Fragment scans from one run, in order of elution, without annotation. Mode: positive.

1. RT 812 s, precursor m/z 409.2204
peak_list = [(123.0396,18),(135.0016,17),(177.0883,31),(179.1050,22),(223.0946,21),(249.1088,22),(407.2077,38),(407.2383,25),(407.2795,17),(409.2203,100)]

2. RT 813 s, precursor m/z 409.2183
peak_list = [(163.0783,20),(179.0684,33),(209.0834,22),(281.1321,19),(293.1394,26),(337.1610,20),(407.1298,36),(407.1710,34),(407.2200,41),(409.2209,100)]

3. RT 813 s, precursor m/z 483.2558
peak_list = [(123.0421,30),(124.0462,17),(197.0736,23),(237.1153,27),(323.1813,19),(351.1739,35),(481.2421,94),(481.3498,23),(481.3931,19),(483.2575,100)]

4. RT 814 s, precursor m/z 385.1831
peak_list = [(123.0409,31),(137.0536,58),(165.0536,18),(223.0598,19),(253.1055,38),(255.1237,30),(338.3422,25),(383.1646,68),(383.2004,69),(385.1844,100)]

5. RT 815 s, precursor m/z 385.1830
peak_list = [(123.0418,48),(137.0574,49),(179.1041,32),(195.0968,24),(211.0892,46),(223.0923,21),(255.1305,21),(311.1439,27),(383.1745,74),(385.1844,100)]

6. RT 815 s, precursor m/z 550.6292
peak_list = [(123.0479,5),(299.3457,7),(301.1289,7),(323.1518,6),(375.2175,8),(415.3184,5),(491.3138,6),(507.9825,6),(547.3638,6),(550.6332,100)]

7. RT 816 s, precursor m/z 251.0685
peak_list = [(80.9470,97),(81.0274,60),(95.0863,41),(113.0612,48),(166.0850,43),(184.8875,51),(191.1452,41),(193.0847,100),(195.0658,40),(249.1347,40)]

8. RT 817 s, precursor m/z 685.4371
peak_list = [(123.0422,19),(123.0793,18),(211.1005,19),(237.1069,41),(252.0913,23),(295.1496,24),(682.4310,33),(683.3802,23),(683.5228,94),(685.4340,100)]

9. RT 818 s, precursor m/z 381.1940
peak_list = [(123.0393,19),(137.0569,18),(191.0731,17),(193.0813,19),(257.0807,31),(313.1429,100),(314.1450,16),(379.1757,18),(379.2357,24),(381.1888,91)]

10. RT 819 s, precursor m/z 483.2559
peak_list = [(165.0457,16),(181.0826,20),(195.0982,34),(223.0925,17),(235.1339,15),(255.1244,16),(265.1041,17),(481.2029,18),(481.2666,52),(483.2566,100)]

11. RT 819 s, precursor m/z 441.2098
peak_list = [(123.0419,36),(137.0587,69),(181.0852,24),(193.0840,33),(209.0819,38),(237.1103,23),(352.1915,23),(439.1973,36),(439.2277,61),(441.2105,100)]

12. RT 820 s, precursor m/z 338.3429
peak_list = [(85.1022,16),(115.1118,15),(212.1986,18),(223.0975,24),(260.0988,16),(281.0815,18),(303.3043,16),(304.3171,19),(321.3179,27),(338.3445,100)]

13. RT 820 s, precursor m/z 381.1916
peak_list = [(123.0406,25),(135.0820,18),(193.0848,18),(251.1224,17),(257.0807,37),(313.1447,100),(314.1563,17),(379.1699,35),(379.2077,19),(381.1951,93)]

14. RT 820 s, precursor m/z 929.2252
peak_list = [(266.9985,10),(285.0119,11),(299.0609,18),(356.0744,10),(359.0299,14),(371.1027,17),(372.1046,14),(430.0965,12),(446.1229,12),(929.2211,100)]

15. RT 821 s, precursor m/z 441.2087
peak_list = [(123.0418,19),(165.0516,17),(179.0695,16),(197.0867,15),(251.1236,15),(253.1026,15),(269.1412,14),(311.1512,19),(439.2285,63),(441.2097,100)]

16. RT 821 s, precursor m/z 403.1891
peak_list = [(101.0588,31),(137.0570,29),(255.1179,41),(319.1907,26),(334.1184,36),(335.1319,54),(401.1804,32),(401.2259,32),(401.2872,44),(403.1857,100)]

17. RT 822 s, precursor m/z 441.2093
peak_list = [(83.0095,17),(123.0427,34),(139.0778,16),(197.0782,20),(237.1107,30),(251.0928,17),(253.1006,24),(439.1913,29),(439.2294,72),(441.2128,100)]

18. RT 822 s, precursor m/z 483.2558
peak_list = [(111.1167,24),(123.0423,47),(177.0878,31),(223.0930,22),(237.1105,48),(267.1222,23),(480.2458,27),(481.1958,29),(481.2448,100),(483.2539,93)]

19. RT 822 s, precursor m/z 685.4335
peak_list = [(123.0412,21),(137.0569,17),(323.1471,17),(385.1851,18),(514.4584,15),(682.3151,15),(683.3407,17),(683.5189,30),(683.5416,34),(685.4358,100)]

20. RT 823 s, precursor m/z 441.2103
peak_list = [(123.0415,41),(135.0785,25),(179.0674,53),(181.0835,28),(193.0473,28),(237.1101,59),(311.1460,26),(439.2046,81),(439.2253,94),(441.2115,100)]

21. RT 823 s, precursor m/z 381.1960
peak_list = [(163.0728,18),(201.0529,15),(215.0359,17),(223.0928,16),(237.1033,15),(257.0854,29),(313.1456,70),(314.1455,16),(379.1753,45),(381.1941,100)]

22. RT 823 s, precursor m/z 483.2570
peak_list = [(121.0610,28),(123.0417,56),(181.0849,34),(221.1140,24),(293.1345,24),(307.1570,32),(351.1566,34),(481.2390,96),(481.2723,100),(483.2616,85)]

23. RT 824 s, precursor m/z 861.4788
peak_list = [(193.0825,4),(270.9867,5),(301.2162,5),(329.0264,17),(583.2511,15),(605.2403,13),(606.2441,4),(859.4108,4),(859.4757,5),(861.4771,100)]

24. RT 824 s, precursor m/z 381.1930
peak_list = [(121.0598,31),(123.0430,65),(209.0793,36),(215.0296,38),(245.0807,47),(257.0869,39),(313.1396,100),(379.1678,61),(379.2193,49),(381.1909,45)]

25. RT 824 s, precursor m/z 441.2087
peak_list = [(123.0418,56),(125.0235,25),(181.0834,28),(193.0828,28),(209.0780,23),(267.1192,40),(403.1947,20),(439.1966,57),(439.2372,53),(441.2056,100)]

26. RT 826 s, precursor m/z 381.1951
peak_list = [(181.0868,51),(235.1286,20),(257.0812,49),(271.0958,22),(295.1494,19),(313.1399,100),(314.1506,43),(379.1691,33),(379.2086,39),(379.2619,24)]

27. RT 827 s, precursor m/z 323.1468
peak_list = [(198.0731,5),(239.0681,6),(281.0755,9),(282.0894,5),(285.1149,7),(294.0788,6),(297.1170,10),(321.1589,5),(321.2022,6),(323.1483,100)]

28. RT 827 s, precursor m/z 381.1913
peak_list = [(123.0404,24),(193.0865,13),(195.1024,13),(209.0800,23),(221.0749,11),(257.0796,17),(313.1431,100),(379.1766,36),(379.2246,12),(381.1943,60)]

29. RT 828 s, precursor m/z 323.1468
peak_list = [(155.0846,9),(229.0500,6),(255.0653,15),(281.0801,31),(285.1060,7),(297.1056,7),(299.0930,12),(321.1377,8),(321.1635,14),(323.1487,100)]

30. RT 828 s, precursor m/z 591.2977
peak_list = [(438.7213,29),(447.2191,26),(459.2241,39),(505.2266,23),(533.2535,26),(547.2675,23),(587.5530,35),(588.5490,27),(589.2858,36),(591.3008,100)]

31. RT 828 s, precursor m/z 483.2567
peak_list = [(123.0415,77),(177.0891,33),(195.0994,30),(197.0814,29),(209.0795,35),(237.1111,46),(353.1937,29),(481.1923,39),(481.2462,100),(483.2604,77)]

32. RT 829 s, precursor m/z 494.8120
peak_list = [(123.0416,23),(163.0722,27),(223.0982,36),(229.8142,18),(235.1021,21),(246.8192,16),(267.0997,23),(325.1689,22),(489.8007,100),(493.2964,26)]

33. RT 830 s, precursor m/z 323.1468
peak_list = [(179.0691,6),(193.0788,10),(239.0737,9),(261.8949,6),(271.0973,6),(281.0776,19),(297.1099,6),(321.1310,8),(321.2381,7),(323.1441,100)]

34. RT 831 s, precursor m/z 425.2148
peak_list = [(137.0561,41),(179.0691,26),(284.1381,15),(293.1335,16),(295.1537,24),(307.1465,16),(423.0899,13),(423.1937,32),(423.2332,33),(425.2106,100)]

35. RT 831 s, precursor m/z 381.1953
peak_list = [(123.0389,21),(138.0651,18),(193.0838,14),(203.0340,15),(209.0752,18),(215.1071,16),(257.0805,21),(265.1032,15),(313.1422,100),(314.1454,14)]

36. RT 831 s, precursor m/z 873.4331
peak_list = [(261.2240,62),(313.2709,97),(314.2796,37),(314.9688,38),(335.2605,73),(374.9892,62),(617.1871,40),(635.2043,61),(871.4205,52),(873.4241,100)]

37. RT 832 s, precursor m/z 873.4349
peak_list = [(135.1131,29),(313.2797,100),(316.9605,31),(335.2599,76),(374.9887,67),(392.9931,47),(573.4990,34),(595.2080,28),(635.2082,46),(873.4433,71)]

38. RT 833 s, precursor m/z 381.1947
peak_list = [(163.0716,14),(193.0839,14),(245.0767,10),(257.0758,12),(271.0931,10),(313.1432,100),(321.1696,10),(379.1729,55),(379.2121,28),(381.1934,66)]

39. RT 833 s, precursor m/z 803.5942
peak_list = [(137.0569,6),(323.1499,5),(523.3135,5),(557.5120,6),(573.5201,5),(785.4068,5),(799.6333,6),(801.4406,9),(801.6346,8),(803.5939,100)]

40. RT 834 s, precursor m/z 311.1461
peak_list = [(123.0420,28),(133.0993,11),(181.0876,26),(235.1647,20),(237.1112,21),(251.1221,16),(253.1390,18),(309.1296,43),(309.1789,45),(311.1477,100)]

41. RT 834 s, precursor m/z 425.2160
peak_list = [(137.0583,18),(179.0673,18),(179.0970,19),(181.0784,27),(237.1108,26),(295.1450,21),(365.1875,20),(423.1999,42),(423.2393,39),(425.2141,100)]

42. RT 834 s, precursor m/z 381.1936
peak_list = [(135.0788,18),(137.0573,24),(209.0742,20),(245.0799,20),(257.0828,22),(313.1433,100),(314.1485,29),(379.2110,36),(379.2540,20),(381.1902,81)]

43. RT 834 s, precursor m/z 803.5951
peak_list = [(123.0395,6),(137.0559,6),(168.0717,5),(181.0891,8),(331.2405,5),(348.2564,5),(441.2103,7),(443.2148,5),(800.5015,6),(803.5931,100)]

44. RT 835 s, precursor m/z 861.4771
peak_list = [(123.0416,1),(270.9857,6),(288.9985,2),(301.2073,1),(329.0280,8),(583.2515,11),(584.2545,3),(605.2356,16),(606.2367,4),(861.4771,100)]

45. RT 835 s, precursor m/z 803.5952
peak_list = [(151.0704,7),(181.0843,7),(183.0258,8),(211.0896,8),(521.2983,10),(681.4717,7),(801.3738,9),(801.6139,8),(801.6477,7),(803.5898,100)]

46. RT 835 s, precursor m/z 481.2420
peak_list = [(123.0396,57),(193.0895,52),(237.1113,48),(251.0649,53),(252.0713,73),(441.1234,40),(478.3567,72),(479.2231,52),(479.2709,76),(481.2433,100)]

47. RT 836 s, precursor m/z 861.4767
peak_list = [(270.9851,4),(288.9952,2),(301.2087,2),(323.1942,1),(329.0291,8),(583.2546,9),(584.2530,2),(605.2363,12),(606.2390,3),(861.4766,100)]

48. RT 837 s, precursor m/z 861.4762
peak_list = [(270.9849,5),(288.9949,3),(301.2107,2),(329.0261,11),(583.2537,10),(584.2564,2),(605.2350,13),(606.2331,4),(607.2272,2),(861.4764,100)]

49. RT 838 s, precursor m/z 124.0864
peak_list = [(83.0616,4),(124.0866,100)]

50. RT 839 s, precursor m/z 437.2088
peak_list = [(123.0432,26),(235.1260,25),(293.1351,20),(323.1954,22),(363.1759,29),(378.2335,22),(434.3074,28),(435.1691,24),(435.2594,20),(437.2079,100)]

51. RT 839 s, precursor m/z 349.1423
peak_list = [(127.1104,6),(194.0848,6),(194.1295,6),(237.1177,10),(239.1748,5),(249.1070,7),(272.1315,6),(281.0849,6),(347.2543,11),(349.1437,100)]

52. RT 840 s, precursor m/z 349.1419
peak_list = [(125.0201,5),(192.1167,5),(194.1650,7),(207.0670,6),(233.1114,5),(237.0999,8),(259.1045,5),(293.0948,5),(347.1771,8),(349.1429,100)]

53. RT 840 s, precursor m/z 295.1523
peak_list = [(179.0707,17),(195.0999,10),(209.0855,6),(210.0775,7),(233.1200,11),(235.1294,16),(237.0809,10),(237.1071,21),(293.1330,8),(295.1507,100)]

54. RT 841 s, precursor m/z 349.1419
peak_list = [(109.0294,10),(127.0724,10),(177.0875,9),(291.1599,14),(293.1365,12),(294.1227,9),(340.1732,11),(347.1725,13),(347.2178,16),(349.1465,100)]

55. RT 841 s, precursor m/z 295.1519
peak_list = [(110.0535,9),(123.0429,12),(137.0570,22),(177.0885,10),(195.0995,26),(233.1194,8),(237.1108,44),(237.1458,8),(293.1336,9),(295.1534,100)]

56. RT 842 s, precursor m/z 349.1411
peak_list = [(102.0615,5),(115.0751,8),(136.0493,7),(179.1048,7),(291.1527,8),(293.1541,12),(306.1456,5),(347.1826,6),(347.2220,9),(349.1446,100)]

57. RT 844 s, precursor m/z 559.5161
peak_list = [(123.0425,6),(137.0378,4),(165.0484,4),(290.1508,4),(311.1085,4),(556.3464,4),(557.2280,5),(557.2881,14),(557.4692,4),(559.5189,100)]

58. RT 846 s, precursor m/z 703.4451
peak_list = [(163.1124,25),(327.0821,32),(383.1424,43),(439.2046,52),(440.2070,26),(551.3274,44),(575.5051,100),(577.5235,31),(663.4533,77),(701.4151,95)]

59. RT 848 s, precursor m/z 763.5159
peak_list = [(101.0696,100),(123.0422,15),(183.1104,16),(271.1057,12),(283.1480,12),(323.1511,12),(559.5221,19),(560.5184,13),(761.3853,14),(761.4605,18)]

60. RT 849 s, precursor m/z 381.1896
peak_list = [(123.0398,32),(137.0587,36),(169.0472,20),(219.0965,20),(253.1025,26),(257.0757,19),(313.1422,100),(314.1469,22),(379.1667,62),(379.2095,36)]

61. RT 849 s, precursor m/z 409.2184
peak_list = [(98.9888,16),(123.0413,34),(179.0752,21),(237.1172,42),(265.1147,19),(283.1085,22),(348.1985,19),(407.2076,86),(407.3134,16),(409.2216,100)]

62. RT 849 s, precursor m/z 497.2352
peak_list = [(123.0416,50),(226.9501,31),(237.1123,36),(253.1136,31),(411.2406,29),(471.8027,56),(489.8045,70),(495.2238,45),(495.2648,100),(497.2422,65)]

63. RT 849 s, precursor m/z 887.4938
peak_list = [(123.0428,9),(330.0266,11),(444.9196,6),(559.5362,7),(605.2499,12),(607.2439,8),(609.2626,24),(609.3065,9),(885.7650,10),(887.4941,100)]

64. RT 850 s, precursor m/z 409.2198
peak_list = [(121.0614,20),(123.0419,37),(139.0740,23),(198.0542,22),(216.9264,24),(249.1415,23),(407.1680,25),(407.2024,28),(407.2473,27),(409.2174,100)]

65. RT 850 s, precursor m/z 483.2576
peak_list = [(123.0411,26),(139.0696,22),(163.0788,20),(181.0840,27),(197.0781,35),(239.0946,22),(253.1750,20),(293.1740,25),(481.2488,89),(483.2560,100)]

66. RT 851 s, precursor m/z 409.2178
peak_list = [(123.0373,16),(233.1092,16),(239.1198,22),(265.0937,19),(281.1695,22),(339.1381,22),(381.0574,21),(407.2041,80),(407.2380,42),(409.2208,100)]

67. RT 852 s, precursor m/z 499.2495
peak_list = [(123.0426,40),(137.0621,23),(179.0702,20),(181.0828,41),(251.1249,19),(265.1477,16),(294.1445,16),(309.1619,15),(497.2374,100),(499.2533,68)]

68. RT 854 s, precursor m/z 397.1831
peak_list = [(123.0420,31),(183.0661,20),(195.0991,19),(209.0793,28),(247.0928,22),(251.1328,23),(395.1202,28),(395.2021,49),(395.2746,21),(397.1871,100)]

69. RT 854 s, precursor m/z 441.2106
peak_list = [(123.0416,62),(177.0868,15),(181.0847,19),(221.1138,15),(251.1242,21),(255.1177,17),(438.2311,20),(439.1825,43),(439.2302,44),(441.2097,100)]

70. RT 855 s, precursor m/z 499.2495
peak_list = [(82.9437,26),(123.0403,29),(137.0564,23),(177.0926,20),(237.1099,43),(295.1487,21),(311.1432,26),(496.2663,26),(497.2336,82),(499.2537,100)]

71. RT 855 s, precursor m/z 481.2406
peak_list = [(123.0420,76),(163.0731,31),(235.1336,43),(237.1081,57),(251.0685,100),(251.1251,40),(349.1638,34),(479.2231,53),(479.2752,46),(481.2383,79)]

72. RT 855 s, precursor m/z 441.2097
peak_list = [(123.0399,43),(137.0581,37),(177.0888,16),(179.0701,16),(193.0794,16),(197.0808,17),(237.1091,19),(311.1445,21),(439.2266,42),(441.2076,100)]

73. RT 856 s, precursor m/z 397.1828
peak_list = [(123.0413,61),(137.0578,32),(159.0374,23),(163.0693,18),(181.0809,20),(223.0925,48),(250.1139,18),(395.1035,51),(395.2296,49),(397.1790,100)]

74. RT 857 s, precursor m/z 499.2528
peak_list = [(90.9764,26),(123.0411,49),(137.0576,57),(177.0863,30),(211.0961,32),(237.1045,46),(295.1492,27),(497.2347,100),(497.2896,33),(499.2526,70)]

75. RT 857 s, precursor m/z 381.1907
peak_list = [(120.9898,23),(137.0572,26),(177.0931,27),(193.0822,25),(209.0776,42),(241.0523,33),(257.0796,40),(313.1478,59),(379.1739,87),(381.1871,100)]

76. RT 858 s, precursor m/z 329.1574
peak_list = [(123.0389,23),(137.0596,22),(217.0500,22),(239.0740,46),(271.0957,51),(272.0966,19),(285.1131,19),(297.1075,22),(327.1594,100),(329.1591,74)]

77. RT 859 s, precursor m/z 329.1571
peak_list = [(137.0579,15),(213.0516,17),(239.0699,30),(241.0489,20),(255.0641,14),(271.0984,21),(285.1163,30),(297.1104,14),(327.1616,100),(329.1581,41)]

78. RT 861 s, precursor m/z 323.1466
peak_list = [(193.0818,7),(235.1317,7),(248.0986,7),(263.1596,8),(281.0802,25),(282.0698,7),(303.1460,6),(321.1340,8),(321.1600,8),(323.1487,100)]

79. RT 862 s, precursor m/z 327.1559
peak_list = [(137.0568,7),(197.0769,10),(239.0710,22),(241.0462,8),(271.0952,15),(285.1161,9),(297.1121,19),(325.1559,12),(325.1931,6),(327.1578,100)]

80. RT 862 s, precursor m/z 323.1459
peak_list = [(116.0518,6),(194.0875,6),(209.0749,7),(265.0976,9),(265.1427,8),(281.0742,31),(299.0853,6),(321.1686,13),(321.2149,9),(323.1477,100)]

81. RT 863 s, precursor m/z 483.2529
peak_list = [(177.0856,30),(195.0999,33),(226.9485,28),(237.1150,43),(251.0680,44),(295.1569,31),(407.1989,26),(481.2368,92),(481.2715,37),(483.2560,100)]

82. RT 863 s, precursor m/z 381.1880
peak_list = [(78.9775,12),(123.0425,15),(125.0626,13),(193.0830,18),(195.0998,17),(257.0827,19),(313.1413,55),(379.1776,36),(379.2288,30),(381.1915,100)]

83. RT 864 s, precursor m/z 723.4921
peak_list = [(148.9984,23),(323.1533,9),(557.2167,9),(597.4826,19),(685.4327,100),(686.4393,27),(721.3724,12),(721.4570,8),(721.4974,8),(723.4995,55)]

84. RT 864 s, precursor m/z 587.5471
peak_list = [(123.0389,25),(137.0553,14),(197.0795,11),(223.0997,17),(279.9082,18),(337.1472,11),(343.1719,12),(398.1845,15),(585.3193,14),(587.5450,100)]

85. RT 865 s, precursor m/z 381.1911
peak_list = [(107.9660,20),(139.0714,30),(193.0822,34),(197.0851,20),(209.0795,20),(223.0890,29),(237.0996,22),(313.1424,100),(319.1375,18),(379.1765,59)]

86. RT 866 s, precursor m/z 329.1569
peak_list = [(90.9776,15),(137.0589,14),(239.0690,35),(241.0493,13),(253.0902,12),(255.0667,13),(271.0997,36),(285.1146,13),(297.1120,18),(327.1579,100)]

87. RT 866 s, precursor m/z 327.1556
peak_list = [(90.9772,13),(158.9650,6),(229.0464,10),(239.0701,23),(241.0486,8),(271.0988,23),(285.1173,9),(297.1095,15),(325.1645,12),(327.1579,100)]

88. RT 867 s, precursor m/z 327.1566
peak_list = [(90.9751,9),(158.9628,6),(197.0808,6),(213.0540,6),(239.0702,20),(240.0772,6),(271.0964,17),(311.1236,6),(325.1623,9),(327.1579,100)]

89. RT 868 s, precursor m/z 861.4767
peak_list = [(198.9649,4),(226.9533,4),(263.1278,5),(270.9843,8),(288.9914,3),(329.0282,11),(583.2502,11),(605.2333,20),(606.2355,8),(861.4788,100)]

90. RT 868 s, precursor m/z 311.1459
peak_list = [(137.0539,32),(158.9634,50),(179.0662,32),(193.0831,45),(237.1111,100),(241.0891,31),(245.0923,39),(253.1456,48),(254.1502,36),(309.1357,89)]

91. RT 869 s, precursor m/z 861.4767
peak_list = [(168.9577,3),(270.9832,7),(329.0284,10),(503.3051,3),(583.2520,11),(584.2560,6),(605.2419,10),(606.2213,5),(859.4343,3),(861.4763,100)]

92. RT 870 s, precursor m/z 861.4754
peak_list = [(270.9854,6),(329.0251,11),(583.2560,5),(584.2574,3),(605.2358,16),(606.2386,7),(607.2300,3),(858.1871,3),(858.3996,3),(861.4726,100)]

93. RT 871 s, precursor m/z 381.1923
peak_list = [(90.9763,24),(137.0556,24),(181.0879,18),(207.0989,25),(249.1134,25),(271.0998,21),(289.7782,20),(307.1469,18),(313.1418,100),(379.1730,56)]

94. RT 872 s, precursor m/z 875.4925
peak_list = [(200.9628,7),(226.9513,10),(270.9836,9),(323.2027,6),(336.2594,5),(597.2678,16),(605.2418,17),(871.4997,6),(873.4919,8),(875.4910,100)]

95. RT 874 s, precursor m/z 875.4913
peak_list = [(90.9758,7),(216.9225,8),(226.9526,6),(270.9843,9),(329.0251,10),(597.2696,9),(605.2313,15),(606.2404,4),(873.4316,5),(875.4938,100)]

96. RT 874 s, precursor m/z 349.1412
peak_list = [(105.0323,6),(141.0694,5),(193.0801,6),(221.0849,5),(239.0026,5),(263.1000,5),(281.0565,6),(291.1536,9),(347.1295,12),(349.1439,100)]

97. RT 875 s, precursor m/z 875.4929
peak_list = [(158.9668,4),(226.9531,8),(270.9845,5),(329.0287,12),(336.9194,5),(597.2592,8),(598.2724,5),(605.2352,18),(606.2466,5),(875.4973,100)]

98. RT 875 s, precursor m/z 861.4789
peak_list = [(226.9532,3),(270.9862,12),(288.9991,4),(323.1968,4),(329.0273,13),(583.2518,16),(584.2510,5),(605.2350,16),(606.2430,4),(861.4774,100)]

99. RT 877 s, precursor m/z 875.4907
peak_list = [(158.9613,11),(208.9942,10),(226.9529,11),(314.9639,9),(374.9927,15),(597.2686,24),(605.2209,13),(617.2087,11),(873.4352,21),(875.4911,100)]

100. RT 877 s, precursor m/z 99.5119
peak_list = [(83.9955,12),(88.0045,79),(89.0013,21),(97.0093,100),(98.0066,36)]

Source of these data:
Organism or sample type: Citrus sinensis
Mass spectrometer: maXis 4G
Study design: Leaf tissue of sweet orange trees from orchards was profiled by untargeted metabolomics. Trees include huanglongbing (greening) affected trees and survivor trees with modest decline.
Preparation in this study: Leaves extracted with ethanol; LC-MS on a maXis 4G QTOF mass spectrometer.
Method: maXis 4G LC-MS
Material: leaf
Extract: ethanol
Dataset: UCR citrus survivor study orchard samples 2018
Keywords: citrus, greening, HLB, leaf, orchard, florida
